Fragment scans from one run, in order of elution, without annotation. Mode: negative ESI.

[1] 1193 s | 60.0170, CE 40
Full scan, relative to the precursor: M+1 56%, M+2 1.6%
60.0171 : 100

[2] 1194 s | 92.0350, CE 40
53.3666 : 2
60.9131 : 2
66.0870 : 2
67.8482 : 2
75.4554 : 2
92.0351 : 100

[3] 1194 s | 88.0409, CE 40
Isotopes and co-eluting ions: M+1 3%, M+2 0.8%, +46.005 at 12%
53.7364 : 2
59.7420 : 2
65.0492 : 1
88.0408 : 100

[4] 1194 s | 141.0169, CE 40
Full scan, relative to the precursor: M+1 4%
59.0137 : 100

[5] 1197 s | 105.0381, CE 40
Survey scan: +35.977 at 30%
58.0288 : 4
61.0204 : 50
76.0397 : 100
105.0383 : 41

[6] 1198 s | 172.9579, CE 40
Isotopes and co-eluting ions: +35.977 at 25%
76.9701 : 3
131.0823 : 2
136.9368 : 7
154.9475 : 100
172.9577 : 2

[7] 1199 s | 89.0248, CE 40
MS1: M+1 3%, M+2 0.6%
50.6414 : 3
60.0579 : 3
65.6120 : 3
74.8692 : 3
89.0250 : 100

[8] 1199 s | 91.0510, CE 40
56.2831 : 3
67.1684 : 2
68.8036 : 3
84.6518 : 3
85.5485 : 3
91.0511 : 100

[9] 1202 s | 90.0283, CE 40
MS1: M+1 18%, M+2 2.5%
50.6097 : 1
68.6856 : 2
71.5463 : 1
74.1061 : 2
83.7131 : 2
90.0283 : 100

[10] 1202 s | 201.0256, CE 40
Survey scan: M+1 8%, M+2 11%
59.0137 : 100
157.0357 : 9
201.0248 : 3

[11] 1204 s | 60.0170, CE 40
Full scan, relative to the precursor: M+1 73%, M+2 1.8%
60.0171 : 100

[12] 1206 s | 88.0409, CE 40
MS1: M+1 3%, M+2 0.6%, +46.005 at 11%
65.7503 : 1
69.6623 : 1
88.0408 : 100

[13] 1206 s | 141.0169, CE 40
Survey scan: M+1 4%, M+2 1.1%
59.0137 : 100

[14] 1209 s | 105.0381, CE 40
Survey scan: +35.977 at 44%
56.0528 : 2
60.9721 : 2
61.0204 : 43
76.0397 : 100
105.0382 : 40

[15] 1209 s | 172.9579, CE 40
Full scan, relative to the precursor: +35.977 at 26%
76.9702 : 4
136.9369 : 7
154.9474 : 100
172.9578 : 3

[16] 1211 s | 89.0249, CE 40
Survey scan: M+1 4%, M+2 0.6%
53.2386 : 2
55.7744 : 2
63.2073 : 2
65.7373 : 2
77.7397 : 2
89.0249 : 100

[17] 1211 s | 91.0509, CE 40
60.0964 : 1
63.0870 : 1
70.6594 : 1
91.0511 : 100

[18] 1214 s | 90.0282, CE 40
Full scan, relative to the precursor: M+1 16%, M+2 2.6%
72.0167 : 2
90.0283 : 100

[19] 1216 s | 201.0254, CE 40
59.0137 : 100
157.0356 : 8
201.0257 : 3

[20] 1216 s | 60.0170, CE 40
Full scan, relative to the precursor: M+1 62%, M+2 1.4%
60.0171 : 100

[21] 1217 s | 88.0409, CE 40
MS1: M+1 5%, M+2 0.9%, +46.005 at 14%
61.6912 : 1
75.6301 : 1
82.2280 : 1
88.0409 : 100

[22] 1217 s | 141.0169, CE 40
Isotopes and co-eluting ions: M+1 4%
59.0137 : 100

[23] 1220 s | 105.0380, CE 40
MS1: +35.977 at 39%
60.0127 : 4
61.0204 : 43
76.0397 : 100
88.0657 : 2
105.0382 : 39

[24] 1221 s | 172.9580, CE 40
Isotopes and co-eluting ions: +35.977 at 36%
76.9702 : 4
136.9367 : 6
154.9474 : 100
172.9582 : 3

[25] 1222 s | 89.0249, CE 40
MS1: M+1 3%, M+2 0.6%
71.0141 : 3
87.0094 : 3
89.0250 : 100

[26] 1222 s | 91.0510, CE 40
59.0250 : 1
62.0042 : 1
91.0511 : 100

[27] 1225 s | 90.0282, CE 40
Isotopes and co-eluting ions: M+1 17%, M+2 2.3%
50.1397 : 2
51.8727 : 1
52.2872 : 1
79.9331 : 2
88.0131 : 2
90.0283 : 100

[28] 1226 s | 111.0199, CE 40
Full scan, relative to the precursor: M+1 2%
57.2136 : 2
66.5537 : 2
66.9314 : 1
111.0200 : 100

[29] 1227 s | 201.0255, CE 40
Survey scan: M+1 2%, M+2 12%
59.0137 : 100
157.0357 : 10
201.0261 : 4

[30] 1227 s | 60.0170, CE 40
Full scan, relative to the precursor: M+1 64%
60.0171 : 100

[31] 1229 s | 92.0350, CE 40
57.9627 : 2
70.9507 : 2
74.0240 : 4
92.0351 : 100

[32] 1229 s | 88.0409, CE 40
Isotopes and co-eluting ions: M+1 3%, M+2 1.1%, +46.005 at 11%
58.7352 : 1
78.9117 : 1
88.0409 : 100

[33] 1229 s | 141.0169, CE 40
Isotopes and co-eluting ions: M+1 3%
59.0137 : 100

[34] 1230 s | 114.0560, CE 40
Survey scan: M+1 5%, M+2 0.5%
114.0199 : 1
114.0560 : 100

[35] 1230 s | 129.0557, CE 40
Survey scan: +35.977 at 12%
70.0132 : 4
74.8916 : 4
98.0441 : 29
99.0477 : 17
111.0459 : 10
129.0562 : 100

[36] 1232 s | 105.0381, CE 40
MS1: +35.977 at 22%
58.2850 : 3
59.6682 : 3
61.0204 : 44
74.2213 : 3
76.0397 : 100
80.1533 : 3
105.0381 : 44

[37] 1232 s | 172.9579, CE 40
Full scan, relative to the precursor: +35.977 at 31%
76.9701 : 4
136.9368 : 7
154.9474 : 100
172.9581 : 3

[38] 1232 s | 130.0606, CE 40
56.0513 : 9
70.0483 : 12
82.0662 : 10
83.0518 : 13
88.0411 : 13
99.0477 : 100
113.9268 : 9
130.0609 : 79

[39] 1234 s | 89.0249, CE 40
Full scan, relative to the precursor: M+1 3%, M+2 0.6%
50.1230 : 2
52.1084 : 2
71.0140 : 4
89.0249 : 100

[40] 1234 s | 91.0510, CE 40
79.6204 : 1
91.0511 : 100

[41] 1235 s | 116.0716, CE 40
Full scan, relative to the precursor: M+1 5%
93.2718 : 1
100.6122 : 1
116.0717 : 100

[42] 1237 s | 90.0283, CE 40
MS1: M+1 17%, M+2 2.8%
51.4221 : 2
72.0172 : 3
78.7699 : 3
78.9940 : 2
80.8264 : 2
90.0283 : 100

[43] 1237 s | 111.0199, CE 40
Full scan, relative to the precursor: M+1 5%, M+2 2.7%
111.0199 : 100
111.0556 : 2

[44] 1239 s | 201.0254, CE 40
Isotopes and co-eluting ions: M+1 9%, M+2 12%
59.0137 : 100
157.0358 : 10
201.0261 : 3

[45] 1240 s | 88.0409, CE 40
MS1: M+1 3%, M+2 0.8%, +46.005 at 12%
52.5557 : 1
55.6723 : 1
60.8620 : 1
88.0409 : 100

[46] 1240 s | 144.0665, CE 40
76.9189 : 39
83.0507 : 70
87.0093 : 68
99.0824 : 69
101.0619 : 100
101.0727 : 98
114.0649 : 49
127.8887 : 40

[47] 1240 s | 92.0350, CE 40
55.4936 : 2
56.2666 : 2
59.6994 : 2
74.0240 : 2
92.0351 : 100

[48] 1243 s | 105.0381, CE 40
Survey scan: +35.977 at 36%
58.0287 : 3
60.0125 : 3
61.0204 : 43
76.0397 : 100
105.0382 : 41

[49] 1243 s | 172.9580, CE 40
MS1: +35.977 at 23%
76.9701 : 4
136.9370 : 8
154.9475 : 100
172.9582 : 3

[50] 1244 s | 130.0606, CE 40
70.0483 : 10
83.0520 : 13
86.0438 : 8
99.0475 : 100
112.0500 : 14
130.0610 : 81

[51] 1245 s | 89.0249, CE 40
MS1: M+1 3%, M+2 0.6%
71.0139 : 4
75.9421 : 2
82.8862 : 3
89.0249 : 100

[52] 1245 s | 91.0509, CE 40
66.0073 : 1
74.0239 : 1
91.0511 : 100

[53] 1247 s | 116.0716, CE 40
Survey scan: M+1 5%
71.1398 : 1
74.9804 : 1
116.0717 : 100

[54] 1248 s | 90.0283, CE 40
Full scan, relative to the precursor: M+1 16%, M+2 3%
51.1892 : 2
71.8139 : 2
90.0283 : 100

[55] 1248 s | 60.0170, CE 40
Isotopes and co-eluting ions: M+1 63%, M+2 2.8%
60.0171 : 100

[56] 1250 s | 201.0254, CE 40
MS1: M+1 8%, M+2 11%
59.0137 : 100
157.0357 : 9
201.0252 : 3

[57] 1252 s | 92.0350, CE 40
54.3890 : 1
58.7316 : 1
60.8703 : 1
90.0195 : 2
92.0351 : 100

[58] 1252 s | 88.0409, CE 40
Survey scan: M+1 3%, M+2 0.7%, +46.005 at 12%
71.0136 : 1
76.3168 : 1
83.3494 : 1
88.0408 : 100

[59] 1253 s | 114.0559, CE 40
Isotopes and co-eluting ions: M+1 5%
106.9602 : 1
114.0560 : 100

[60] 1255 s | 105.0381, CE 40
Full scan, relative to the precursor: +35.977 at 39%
58.0289 : 3
60.0126 : 2
61.0204 : 40
76.0397 : 100
95.0435 : 2
105.0381 : 38

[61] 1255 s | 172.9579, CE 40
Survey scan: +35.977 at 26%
76.9701 : 4
136.9368 : 8
154.9475 : 100
172.9581 : 3

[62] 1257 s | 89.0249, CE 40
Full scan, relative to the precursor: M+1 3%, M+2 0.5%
57.3166 : 2
59.9870 : 2
71.0138 : 2
89.0249 : 100

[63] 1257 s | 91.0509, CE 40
57.9710 : 2
69.0766 : 2
91.0511 : 100

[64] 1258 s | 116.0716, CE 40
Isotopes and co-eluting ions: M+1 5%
89.2015 : 1
108.3522 : 1
116.0717 : 100

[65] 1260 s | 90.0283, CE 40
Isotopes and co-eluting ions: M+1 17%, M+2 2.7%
50.7287 : 2
52.9538 : 2
59.7164 : 2
76.1358 : 2
82.2035 : 2
83.7457 : 2
90.0284 : 100

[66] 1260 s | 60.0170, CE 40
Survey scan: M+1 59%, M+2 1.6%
60.0171 : 100

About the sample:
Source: Mus musculus
Instrument: Thermo Q Exactive Orbitrap
Strain: Rx-GFP knock-in EB5 embryonic stem cell line
Material: embryonic stem cell derived eye organoids
Genotype: wild type
Extract: 80% methanol
Treatment: none (no isotopic labeling)
Sample: chromatography: HILIC; XBridge BEH Amide (100 x 3.0mm, 3.5um)
Dataset: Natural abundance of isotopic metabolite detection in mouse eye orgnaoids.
